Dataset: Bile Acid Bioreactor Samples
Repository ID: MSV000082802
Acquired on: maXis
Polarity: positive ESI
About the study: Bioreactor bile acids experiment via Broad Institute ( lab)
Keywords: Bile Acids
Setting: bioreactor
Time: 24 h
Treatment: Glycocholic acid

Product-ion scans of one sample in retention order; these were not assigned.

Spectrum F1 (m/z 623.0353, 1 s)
m/z | I
:-: | :-:
269.9370 | 5
289.9448 | 5
331.9541 | 10
333.9482 | 4
351.9624 | 6
353.9582 | 4
393.9702 | 19
395.9682 | 4
413.9758 | 11
415.9715 | 14
455.9882 | 17
457.9817 | 6
475.9933 | 16
477.9894 | 34
478.9930 | 4
540.0062 | 100
541.0082 | 12
558.0165 | 27
623.0325 | 91

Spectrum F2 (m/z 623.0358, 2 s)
m/z | I
:-: | :-:
125.9927 | 3
287.9498 | 4
289.9421 | 5
329.9591 | 3
331.9560 | 9
351.9587 | 7
353.9550 | 4
393.9725 | 14
395.9658 | 3
413.9777 | 12
415.9742 | 11
455.9894 | 19
457.9832 | 6
475.9944 | 18
477.9898 | 36
478.9869 | 4
540.0070 | 89
541.0104 | 10
558.0186 | 31
623.0323 | 100

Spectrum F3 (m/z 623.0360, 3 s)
m/z | I
:-: | :-:
269.9372 | 4
287.9470 | 3
289.9430 | 6
290.9255 | 5
291.9406 | 4
331.9529 | 10
333.9483 | 3
351.9603 | 7
353.9538 | 4
393.9712 | 20
413.9767 | 14
415.9719 | 15
455.9850 | 19
457.9829 | 7
475.9936 | 21
477.9901 | 40
478.9901 | 6
540.0054 | 100
541.0101 | 10
558.0158 | 35
559.0161 | 3
623.0320 | 89

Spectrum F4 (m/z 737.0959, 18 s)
m/z | I
:-: | :-:
116.0704 | 23
118.0842 | 6
622.0297 | 100
623.0317 | 21

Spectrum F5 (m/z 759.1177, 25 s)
m/z | I
:-: | :-:
103.0533 | 3
121.0648 | 37
122.0679 | 3
138.0910 | 15
622.0297 | 100
623.0351 | 16

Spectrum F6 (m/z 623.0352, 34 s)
m/z | I
:-: | :-:
289.9409 | 6
329.9579 | 4
331.9538 | 9
333.9492 | 4
351.9587 | 7
353.9572 | 5
373.9641 | 4
393.9691 | 19
413.9759 | 11
415.9715 | 16
455.9861 | 20
457.9810 | 7
475.9938 | 18
477.9898 | 40
478.9836 | 4
540.0055 | 98
541.0100 | 12
558.0167 | 31
559.0212 | 5
623.0317 | 100

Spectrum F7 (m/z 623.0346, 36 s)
m/z | I
:-: | :-:
289.9427 | 5
331.9551 | 6
351.9591 | 6
353.9555 | 4
393.9701 | 13
413.9748 | 9
415.9708 | 14
455.9881 | 12
457.9815 | 6
475.9940 | 15
477.9890 | 31
540.0056 | 89
541.0122 | 9
558.0153 | 26
623.0314 | 100

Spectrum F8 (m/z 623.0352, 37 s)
m/z | I
:-: | :-:
289.9455 | 4
331.9526 | 9
351.9626 | 6
353.9577 | 5
393.9713 | 19
413.9779 | 9
415.9733 | 15
455.9879 | 16
457.9843 | 4
475.9932 | 15
477.9892 | 31
478.9892 | 4
540.0058 | 91
541.0085 | 9
558.0189 | 26
623.0320 | 100

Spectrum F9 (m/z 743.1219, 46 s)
m/z | I
:-: | :-:
105.0707 | 19
122.0969 | 15
622.0295 | 100
623.0385 | 11
624.0307 | 4

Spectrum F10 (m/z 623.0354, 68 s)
m/z | I
:-: | :-:
289.9441 | 5
290.9269 | 3
331.9534 | 10
351.9594 | 7
352.9453 | 3
353.9565 | 4
373.9660 | 4
393.9698 | 16
413.9781 | 11
415.9709 | 15
455.9890 | 16
457.9806 | 4
475.9924 | 17
477.9901 | 36
478.9877 | 4
540.0051 | 86
541.0124 | 8
558.0150 | 31
623.0321 | 100

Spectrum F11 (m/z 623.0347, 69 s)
m/z | I
:-: | :-:
125.9910 | 5
269.9379 | 4
287.9474 | 4
289.9429 | 4
290.9291 | 4
331.9531 | 13
333.9514 | 4
351.9624 | 7
352.9437 | 4
353.9579 | 4
373.9657 | 4
393.9705 | 17
395.9639 | 4
413.9764 | 14
415.9710 | 14
455.9864 | 19
457.9840 | 5
475.9935 | 21
477.9895 | 41
478.9813 | 4
540.0057 | 92
541.0085 | 11
558.0153 | 27
559.0226 | 4
623.0319 | 100

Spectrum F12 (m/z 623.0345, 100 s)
m/z | I
:-: | :-:
269.9356 | 5
289.9436 | 7
331.9549 | 11
351.9589 | 7
353.9534 | 4
393.9704 | 23
395.9635 | 5
413.9773 | 14
415.9727 | 16
455.9877 | 16
457.9836 | 6
475.9921 | 21
477.9886 | 37
478.9875 | 5
540.0056 | 100
541.0079 | 13
558.0151 | 32
559.0190 | 5
623.0322 | 91

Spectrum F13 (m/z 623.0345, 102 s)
m/z | I
:-: | :-:
269.9370 | 4
274.9311 | 4
287.9468 | 3
289.9453 | 5
291.9417 | 4
331.9531 | 9
351.9608 | 7
353.9556 | 4
393.9706 | 20
395.9660 | 6
413.9783 | 14
415.9727 | 16
455.9864 | 17
457.9889 | 5
475.9935 | 18
477.9901 | 40
478.9879 | 4
540.0056 | 100
541.0093 | 10
558.0171 | 34
559.0208 | 5
623.0319 | 86

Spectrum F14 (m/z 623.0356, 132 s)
m/z | I
:-: | :-:
289.9429 | 5
329.9576 | 4
331.9541 | 8
353.9552 | 4
393.9703 | 17
413.9768 | 9
415.9719 | 10
455.9874 | 15
457.9846 | 5
475.9953 | 17
477.9910 | 31
540.0064 | 88
541.0083 | 9
558.0170 | 26
623.0328 | 100

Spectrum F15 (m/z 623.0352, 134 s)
m/z | I
:-: | :-:
287.9467 | 4
289.9407 | 5
291.9427 | 4
331.9542 | 6
351.9632 | 6
393.9703 | 14
413.9762 | 13
415.9733 | 10
455.9854 | 17
457.9817 | 4
475.9911 | 14
477.9898 | 32
478.9933 | 5
540.0060 | 90
541.0090 | 10
558.0164 | 27
623.0325 | 100

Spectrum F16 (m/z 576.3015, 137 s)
m/z | I
:-: | :-:
110.0742 | 10
120.0701 | 8
126.0538 | 11
155.0924 | 11
187.1424 | 8
201.1205 | 8
203.1024 | 8
207.1201 | 8
213.1247 | 17
217.1308 | 56
227.1199 | 13
238.1314 | 9
245.1261 | 33
246.1304 | 18
247.1295 | 8
297.1777 | 9
312.1574 | 9
314.1710 | 100
315.1734 | 10
330.1697 | 9
331.1590 | 31
363.1791 | 8
428.2129 | 48
468.2451 | 10
470.2328 | 18
471.2500 | 10
573.2821 | 10
576.2930 | 18

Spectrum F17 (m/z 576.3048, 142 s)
m/z | I
:-: | :-:
110.0723 | 4
217.1188 | 24
218.1182 | 5
235.1188 | 5
245.1302 | 5
249.0968 | 5
266.1245 | 14
314.1711 | 100
315.1728 | 16
331.1650 | 7
363.1743 | 8
419.7186 | 4
420.2185 | 3
428.2154 | 7
500.2354 | 3
573.3098 | 7
576.2975 | 10

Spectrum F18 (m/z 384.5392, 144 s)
m/z | I
:-: | :-:
84.0448 | 11
101.0713 | 29
110.0714 | 85
111.0744 | 8
155.0927 | 37
166.0631 | 7
181.0961 | 6
183.1489 | 44
197.1284 | 8
199.1074 | 15
207.1247 | 17
209.0930 | 7
211.1442 | 17
217.1177 | 40
235.1198 | 39
249.0980 | 23
250.1047 | 6
252.1461 | 11
259.1353 | 12
266.1244 | 100
267.1288 | 12
286.1743 | 18
296.1619 | 16
314.1728 | 7
345.1659 | 11
346.1594 | 7
363.1772 | 36
364.1805 | 7

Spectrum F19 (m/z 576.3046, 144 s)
m/z | I
:-: | :-:
217.1189 | 25
235.1183 | 4
245.1285 | 5
266.1259 | 14
314.1706 | 100
315.1740 | 17
316.1769 | 3
331.1614 | 3
363.1779 | 8
428.2181 | 3
500.2429 | 3
573.3143 | 7
576.2982 | 6

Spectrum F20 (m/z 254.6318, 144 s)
m/z | I
:-: | :-:
84.0457 | 9
103.0531 | 4
110.0716 | 26
111.0723 | 5
124.0779 | 4
124.1057 | 4
136.0750 | 8
136.9020 | 4
141.1063 | 4
147.0942 | 4
164.0575 | 12
165.0616 | 12
166.0619 | 11
205.1280 | 5
210.0583 | 100
211.0609 | 10
213.1163 | 4
251.1511 | 4

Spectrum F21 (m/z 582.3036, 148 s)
m/z | I
:-: | :-:
101.0768 | 7
121.0829 | 6
133.0351 | 7
163.0734 | 6
186.0407 | 7
195.1136 | 6
217.1156 | 11
230.1180 | 10
244.1512 | 8
247.1127 | 7
253.1252 | 6
262.1010 | 10
264.1137 | 7
278.1234 | 13
279.1216 | 6
287.1102 | 7
311.1655 | 6
314.1720 | 100
315.1661 | 11
317.1459 | 7
318.1291 | 11
392.1574 | 9
412.1204 | 6
426.2184 | 8
557.4648 | 7
579.3082 | 6
580.2960 | 6
582.3010 | 23

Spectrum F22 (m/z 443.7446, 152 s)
m/z | I
:-: | :-:
102.0574 | 12
181.1005 | 8
183.1172 | 8
183.1484 | 19
187.1098 | 12
195.1146 | 13
197.1292 | 8
198.1322 | 9
199.1040 | 15
199.1736 | 8
201.1263 | 14
211.1416 | 11
217.1187 | 65
218.1210 | 8
219.1282 | 12
227.0992 | 9
229.1547 | 11
230.1575 | 9
235.1181 | 100
236.1244 | 16
266.1354 | 10
314.1721 | 57
315.1675 | 8
322.1820 | 10
335.1886 | 11
339.2080 | 13
363.1772 | 60
391.1665 | 17

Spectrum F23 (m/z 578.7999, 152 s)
m/z | I
:-: | :-:
129.1009 | 4
147.0742 | 3
197.1678 | 5
199.1093 | 5
213.1231 | 5
217.1200 | 100
218.1256 | 13
226.1205 | 4
229.1584 | 6
235.1155 | 6
243.1479 | 3
245.0849 | 3
245.1274 | 12
267.1158 | 3
314.1696 | 26
315.1764 | 5
330.2011 | 4
354.1758 | 4
372.2104 | 3
376.1920 | 4
428.2127 | 8
469.2062 | 5
558.2714 | 3
575.2811 | 4
576.2859 | 12
576.7937 | 4
577.2710 | 7
578.8005 | 9

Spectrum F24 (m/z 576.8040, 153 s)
m/z | I
:-: | :-:
130.0508 | 4
160.0656 | 3
195.1093 | 3
216.1043 | 3
217.1199 | 100
218.1230 | 10
226.1181 | 9
227.1092 | 3
230.1121 | 6
235.1245 | 4
243.1439 | 4
244.1318 | 7
245.1303 | 12
246.1311 | 5
266.1212 | 6
314.1706 | 35
315.1739 | 7
331.1616 | 14
337.1512 | 4
350.1361 | 3
354.1646 | 3
363.1714 | 4
372.1897 | 4
428.2167 | 18
429.2179 | 8
469.2045 | 4
470.2457 | 5
575.2851 | 14

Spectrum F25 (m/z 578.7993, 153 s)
m/z | I
:-: | :-:
199.1062 | 8
201.1230 | 4
217.1178 | 100
218.1187 | 9
226.1147 | 3
245.1278 | 4
266.1225 | 4
314.1699 | 18
337.1487 | 5
350.2070 | 4
354.1764 | 10
429.2215 | 7
469.2016 | 6
576.2874 | 4
578.7974 | 14

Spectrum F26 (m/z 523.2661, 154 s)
m/z | I
:-: | :-:
84.0461 | 6
120.0798 | 6
126.0499 | 4
130.0457 | 4
180.0683 | 4
183.1497 | 7
195.1145 | 6
199.1035 | 10
203.1075 | 5
211.1434 | 22
213.1266 | 7
214.1248 | 5
215.1158 | 7
217.1187 | 92
225.0179 | 4
231.0983 | 5
239.1423 | 4
243.1089 | 9
244.1273 | 8
253.1516 | 4
314.1709 | 100
315.1774 | 14
330.2047 | 4
341.2133 | 4
346.1848 | 5
416.6812 | 4
451.1903 | 6
490.2868 | 5

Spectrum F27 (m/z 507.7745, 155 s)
m/z | I
:-: | :-:
110.0728 | 10
129.1014 | 3
195.1146 | 3
199.1071 | 4
211.1415 | 4
217.1190 | 52
218.1230 | 5
227.1077 | 3
235.1123 | 3
244.1675 | 3
247.1143 | 3
249.0950 | 5
266.1241 | 26
267.1268 | 6
296.1647 | 8
314.1698 | 100
315.1765 | 11
339.2070 | 4
345.1637 | 5
346.1601 | 4
363.1806 | 12
364.1812 | 4
446.2159 | 3
473.2303 | 5
474.2056 | 16
476.2612 | 18
491.2365 | 7

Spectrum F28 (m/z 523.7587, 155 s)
m/z | I
:-: | :-:
110.0680 | 4
126.0539 | 4
129.1020 | 10
133.0624 | 4
136.0758 | 6
157.0962 | 4
175.1173 | 3
183.1488 | 6
187.1143 | 3
203.1007 | 7
209.0618 | 3
211.1439 | 25
216.0933 | 3
217.1178 | 97
218.1231 | 10
230.1213 | 4
240.1390 | 5
244.1327 | 5
245.0869 | 5
245.1154 | 4
296.1563 | 5
297.1518 | 5
308.1918 | 4
314.1709 | 100
315.1753 | 13
332.1501 | 3
377.1993 | 4
490.2873 | 3

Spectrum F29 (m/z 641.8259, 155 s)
m/z | I
:-: | :-:
126.0521 | 4
147.0783 | 6
195.1125 | 4
196.0948 | 3
215.0989 | 4
217.1234 | 15
241.1089 | 3
244.1260 | 8
269.1087 | 14
270.1123 | 4
296.1543 | 4
314.1723 | 100
315.1791 | 10
332.1414 | 6
397.1704 | 10
401.1585 | 3
524.3127 | 4
573.3181 | 4
574.3132 | 4
639.3393 | 4
640.2516 | 3

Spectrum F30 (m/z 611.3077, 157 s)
m/z | I
:-: | :-:
84.0816 | 6
103.0569 | 6
120.0696 | 7
147.0759 | 15
153.0678 | 7
164.0809 | 7
180.0783 | 6
182.0806 | 7
195.1179 | 9
213.1326 | 7
217.1196 | 22
228.1184 | 5
244.1335 | 10
245.0811 | 6
245.1190 | 6
265.1796 | 6
296.1577 | 11
302.1530 | 5
314.1711 | 100
315.1358 | 5
315.1767 | 26
332.1586 | 7
333.1532 | 13
357.2070 | 9
401.1986 | 7
556.2506 | 6
573.3130 | 6
589.3025 | 5

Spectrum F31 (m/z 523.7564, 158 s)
m/z | I
:-: | :-:
84.0808 | 5
129.1028 | 7
130.0508 | 3
133.0622 | 10
199.1096 | 6
201.1237 | 13
213.1242 | 5
217.1178 | 100
218.1174 | 6
226.0820 | 4
226.1199 | 4
229.1195 | 4
231.0974 | 3
242.1885 | 3
244.0915 | 9
244.1284 | 11
245.1141 | 15
314.1723 | 18
372.1844 | 4
469.2122 | 4
490.2881 | 4

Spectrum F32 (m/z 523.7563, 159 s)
m/z | I
:-: | :-:
129.1012 | 10
133.0610 | 7
199.1067 | 5
201.1229 | 20
217.1182 | 100
218.1193 | 7
229.1165 | 12
242.1863 | 3
244.0944 | 9
244.1299 | 4
245.1133 | 33
246.1154 | 4
259.0929 | 5
314.1730 | 11
443.2139 | 6
474.2186 | 4

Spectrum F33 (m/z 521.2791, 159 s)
m/z | I
:-: | :-:
86.0982 | 4
102.0545 | 8
129.1020 | 18
133.0633 | 6
183.1128 | 3
199.0859 | 3
199.1063 | 8
201.1226 | 40
216.0991 | 6
217.1187 | 100
218.1176 | 8
227.1120 | 5
229.1189 | 32
242.1838 | 6
244.0936 | 10
244.1275 | 7
245.1119 | 51
246.1171 | 8
259.0869 | 6
314.1704 | 14
358.1614 | 4
359.1643 | 4
440.2916 | 5
443.2176 | 8
444.2197 | 5
468.2847 | 5
472.2826 | 4
521.2731 | 5

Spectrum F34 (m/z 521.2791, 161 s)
m/z | I
:-: | :-:
84.0783 | 3
129.1020 | 10
133.0613 | 7
147.0767 | 3
199.1048 | 11
201.1225 | 23
217.1182 | 100
218.1233 | 12
226.1181 | 4
229.1183 | 10
230.1238 | 4
231.0926 | 4
244.0936 | 7
244.1295 | 8
245.1118 | 32
246.1167 | 5
314.1733 | 5
359.1178 | 5
443.2070 | 5

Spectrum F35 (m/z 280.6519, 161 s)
m/z | I
:-: | :-:
84.0450 | 6
92.0495 | 40
98.0636 | 7
107.0507 | 6
108.0436 | 35
110.0743 | 11
120.0799 | 12
122.0712 | 17
124.0873 | 83
125.0884 | 17
126.0794 | 5
127.0856 | 6
129.1074 | 8
156.0099 | 46
157.1023 | 9
158.0105 | 6
159.0802 | 6
168.1156 | 6
186.0348 | 32
196.0888 | 7
200.0172 | 6
203.1053 | 18
204.0430 | 100
205.0482 | 12
207.1449 | 5
213.1134 | 28
241.1592 | 7
279.0874 | 12

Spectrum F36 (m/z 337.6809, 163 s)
m/z | I
:-: | :-:
110.0724 | 8
115.0854 | 6
120.0846 | 4
130.0503 | 35
136.0780 | 14
137.0808 | 5
143.1179 | 61
147.0754 | 67
147.1118 | 4
155.0798 | 4
169.0979 | 5
171.1140 | 8
183.1107 | 4
197.1295 | 3
198.1251 | 4
227.1033 | 16
233.1276 | 57
234.1280 | 4
244.1283 | 100
245.1326 | 19
246.1287 | 4
261.1223 | 11
294.1132 | 4

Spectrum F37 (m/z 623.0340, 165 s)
m/z | I
:-: | :-:
125.9901 | 4
269.9396 | 4
289.9427 | 4
331.9527 | 8
351.9622 | 5
353.9570 | 4
393.9702 | 12
395.9678 | 6
413.9764 | 7
415.9724 | 10
455.9868 | 12
457.9818 | 5
475.9972 | 14
477.9896 | 27
540.0048 | 77
541.0057 | 9
558.0174 | 24
623.0319 | 100

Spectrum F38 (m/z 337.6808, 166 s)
m/z | I
:-: | :-:
84.0435 | 4
115.0834 | 4
130.0494 | 33
131.0517 | 4
136.0760 | 25
143.1182 | 67
144.1217 | 5
147.0417 | 3
147.0762 | 75
171.1121 | 11
198.1240 | 4
227.1024 | 29
228.1059 | 4
233.1284 | 55
234.1312 | 9
244.1292 | 100
245.1330 | 11
261.1223 | 18

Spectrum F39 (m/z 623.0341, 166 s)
m/z | I
:-: | :-:
244.1281 | 7
269.9337 | 4
287.9444 | 4
291.9376 | 5
331.9543 | 7
341.1823 | 6
342.1853 | 4
351.9617 | 8
393.9702 | 17
413.9763 | 11
415.9727 | 13
455.9851 | 19
457.9842 | 4
475.9939 | 16
477.9880 | 34
478.9902 | 5
540.0051 | 96
541.0091 | 13
558.0163 | 33
559.0211 | 6
623.0303 | 100

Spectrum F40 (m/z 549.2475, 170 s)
m/z | I
:-: | :-:
101.0701 | 5
147.0758 | 10
183.1491 | 11
211.1439 | 18
213.0867 | 4
215.1326 | 3
229.1535 | 43
230.1564 | 4
241.0803 | 8
244.0975 | 5
244.1289 | 100
258.1090 | 4
310.2114 | 6
343.2000 | 4
355.1267 | 4
369.1416 | 11
440.2474 | 4
483.1816 | 4
493.2618 | 3
501.2020 | 4

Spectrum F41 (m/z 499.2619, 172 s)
m/z | I
:-: | :-:
86.0955 | 4
102.0558 | 6
110.0709 | 5
116.0715 | 5
126.0568 | 5
146.0244 | 4
148.0602 | 6
167.1184 | 6
195.1138 | 8
199.1087 | 9
211.1422 | 5
217.1183 | 69
218.1235 | 9
230.1178 | 4
245.0860 | 5
253.1264 | 4
266.1214 | 15
284.1637 | 4
296.1645 | 14
314.1718 | 100
315.1742 | 8
316.1703 | 5
346.1509 | 19
363.1804 | 15
446.2167 | 12
474.2090 | 43
475.2148 | 19
476.2167 | 6

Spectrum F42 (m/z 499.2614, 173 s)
m/z | I
:-: | :-:
110.0716 | 8
126.0548 | 4
191.0793 | 4
195.1136 | 3
199.1088 | 9
217.1180 | 96
218.1214 | 11
230.1142 | 3
266.1233 | 9
296.1609 | 18
302.1632 | 4
314.1707 | 100
315.1735 | 16
318.1542 | 3
346.1496 | 19
347.1488 | 5
363.1779 | 22
364.1814 | 5
446.2144 | 12
447.2217 | 3
474.2079 | 64
475.2119 | 18
476.2126 | 3
476.2633 | 5

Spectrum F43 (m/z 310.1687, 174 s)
m/z | I
:-: | :-:
84.0810 | 11
104.0525 | 22
120.0805 | 17
129.1020 | 21
130.0858 | 24
147.1129 | 44
148.1152 | 3
181.0976 | 4
209.1283 | 4
217.1329 | 43
218.1362 | 6
226.1540 | 16
227.1389 | 3
244.1651 | 100
245.1279 | 11
245.1681 | 12
300.1704 | 11

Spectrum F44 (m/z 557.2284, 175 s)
m/z | I
:-: | :-:
120.0779 | 5
127.0881 | 5
129.1003 | 4
132.1004 | 4
136.0767 | 12
146.0283 | 5
147.0749 | 4
148.0656 | 4
167.0866 | 5
173.1289 | 67
174.1332 | 5
183.1211 | 7
201.1214 | 19
217.1215 | 7
219.0865 | 4
229.1174 | 5
229.1555 | 7
230.1108 | 11
244.1247 | 10
245.1131 | 100
246.1155 | 9
247.0770 | 5
247.1173 | 5
283.1398 | 7
302.0816 | 8
376.1045 | 5
421.1403 | 4
555.3152 | 4

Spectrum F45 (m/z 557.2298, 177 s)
m/z | I
:-: | :-:
110.0695 | 4
120.0804 | 5
136.0743 | 11
147.0774 | 3
169.0984 | 4
173.1289 | 11
185.1652 | 4
201.0842 | 3
203.1037 | 3
211.1429 | 13
213.0870 | 4
213.1214 | 5
215.1409 | 5
217.0811 | 5
229.1537 | 4
230.1134 | 9
231.1056 | 3
244.1299 | 10
245.0767 | 3
245.1136 | 100
246.1120 | 7
314.1673 | 5
316.1592 | 6
329.1768 | 4
392.1878 | 4
428.2454 | 4
555.2509 | 3

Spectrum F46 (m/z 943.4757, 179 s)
m/z | I
:-: | :-:
186.1251 | 4
211.1395 | 3
214.1152 | 6
217.1158 | 3
230.1149 | 21
284.1273 | 20
369.2174 | 6
397.2083 | 26
479.2068 | 3
496.2782 | 21
497.2401 | 10
597.3196 | 4
605.3273 | 3
610.3297 | 19
611.3212 | 6
612.3358 | 5
625.3108 | 10
709.3987 | 12
710.3868 | 6
711.3936 | 5
712.3696 | 4
730.2870 | 5
730.3643 | 100
731.3671 | 25
732.3666 | 10
838.4283 | 12
941.3939 | 5
943.4733 | 91

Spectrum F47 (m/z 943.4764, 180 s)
m/z | I
:-: | :-:
155.0863 | 6
183.1477 | 5
211.1458 | 6
230.1126 | 19
243.1383 | 6
284.1258 | 22
326.2049 | 5
376.1873 | 7
397.2061 | 20
398.2162 | 5
496.2791 | 14
497.2399 | 7
560.2756 | 4
593.3008 | 5
597.3186 | 8
610.3235 | 19
611.3257 | 6
625.3247 | 14
626.3348 | 5
709.3869 | 21
710.3840 | 5
730.3605 | 100
731.3636 | 29
732.3703 | 13
821.4313 | 7
838.4272 | 14
839.4238 | 12
943.4703 | 83

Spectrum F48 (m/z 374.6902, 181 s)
m/z | I
:-: | :-:
84.0442 | 5
84.0816 | 6
102.0549 | 4
104.0536 | 10
120.0823 | 7
122.0585 | 4
129.1022 | 15
130.0852 | 10
140.0697 | 5
147.1130 | 36
167.0812 | 77
168.0846 | 7
185.0918 | 45
195.0769 | 4
209.1243 | 3
215.0845 | 4
217.1327 | 41
218.1360 | 9
226.1563 | 18
227.1414 | 4
233.0956 | 18
234.0983 | 4
244.1652 | 100
245.1268 | 14
245.1688 | 12

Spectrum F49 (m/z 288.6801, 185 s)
m/z | I
:-: | :-:
82.0527 | 4
93.0460 | 5
110.0717 | 100
116.0726 | 26
138.0635 | 3
155.0869 | 4
170.0627 | 10
178.1325 | 40
179.1332 | 7
198.0598 | 8
206.1272 | 4
217.0942 | 3
223.1561 | 37
224.1581 | 8
251.1508 | 15

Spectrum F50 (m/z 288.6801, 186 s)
m/z | I
:-: | :-:
86.0234 | 3
86.0944 | 6
95.0604 | 6
107.0639 | 3
110.0717 | 100
112.1156 | 3
116.0698 | 18
127.0914 | 5
136.0878 | 6
138.0616 | 5
139.0305 | 3
142.0808 | 4
164.1195 | 3
166.0610 | 5
170.0673 | 4
178.1348 | 44
179.1360 | 15
181.1087 | 6
184.1550 | 4
198.0547 | 6
206.1279 | 5
223.1537 | 49
224.1581 | 11
233.0987 | 3
236.1576 | 5
251.1525 | 31
252.1512 | 5

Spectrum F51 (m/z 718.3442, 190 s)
m/z | I
:-: | :-:
110.0721 | 13
116.0722 | 14
229.1555 | 62
230.1148 | 46
230.1626 | 8
244.1315 | 12
245.1249 | 18
253.1302 | 17
302.1469 | 15
314.1675 | 16
341.1835 | 100
342.1855 | 27
358.1656 | 8
366.2274 | 11
372.1740 | 7
442.2236 | 7
460.2496 | 8
472.2485 | 12
475.2235 | 13
488.2443 | 22
496.3275 | 7
503.3208 | 7
504.2444 | 11
549.2311 | 7
586.2099 | 10
661.3473 | 8
716.3506 | 12
718.3438 | 46
